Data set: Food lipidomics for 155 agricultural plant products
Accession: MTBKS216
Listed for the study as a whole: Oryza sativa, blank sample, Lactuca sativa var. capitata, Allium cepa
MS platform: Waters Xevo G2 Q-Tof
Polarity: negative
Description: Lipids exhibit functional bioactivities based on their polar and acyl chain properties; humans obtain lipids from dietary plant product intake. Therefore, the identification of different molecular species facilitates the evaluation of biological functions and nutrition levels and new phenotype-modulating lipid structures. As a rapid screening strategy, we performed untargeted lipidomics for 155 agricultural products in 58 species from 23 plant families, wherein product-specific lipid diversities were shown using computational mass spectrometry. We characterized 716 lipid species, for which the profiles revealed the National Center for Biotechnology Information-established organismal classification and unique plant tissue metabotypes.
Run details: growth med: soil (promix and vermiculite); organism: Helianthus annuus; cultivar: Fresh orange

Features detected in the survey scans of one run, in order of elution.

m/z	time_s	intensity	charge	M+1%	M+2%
137.009	2	5.0e2	-	-	-
123.058	3	3.6e2	-	-	-
178.977	3	1.9e2	-	-	-
158.972	4	2.1e2	-	-	-
142.884	4	3.2e2	-	-	-
144.882	4	2.5e2	-	-	-
187.862	5	3.0e2	-	-	-
106.041	5	1.9e2	-	-	-
295.044	5	3.9e2	-	-	-
199.802	5	2.9e2	-	-	-
255.822	5	3.2e2	-	-	-
195.804	5	4.0e2	-	-	-
182.921	6	3.2e2	-	-	-
322.717	6	3.4e2	-	-	-
184.953	6	2.4e2	-	-	-
178.974	6	2.8e2	-	-	-
197.806	6	1.9e2	-	-	-
160.843	7	3.4e2	-	-	-
189.859	7	2.4e2	-	-	-
221.837	7	2.0e2	-	-	-
255.821	7	1.7e2	-	-	-
695.463	7	1.6e2	-	-	-
180.926	7	3.4e2	-	-	-
102.932	7	1.8e2	-	-	-
195.808	7	2.1e2	-	-	-
322.715	8	2.8e2	-	-	-
263.891	8	2.2e2	-	-	-
180.840	8	5.6e2	-	-	-
107.022	8	1.5e2	-	-	-
132.866	8	4.6e2	-	-	-
197.810	8	4.0e2	-	-	-
137.008	8	3.0e2	-	-	-
320.720	8	2.1e2	-	-	-
341.050	9	3.0e2	-	-	-
132.870	10	4.0e2	-	-	-
187.862	10	3.6e2	-	-	-
162.838	10	2.5e2	-	-	-
142.879	10	2.2e2	-	-	-
174.959	10	2.0e2	-	-	-
255.826	10	4.9e2	-	-	-
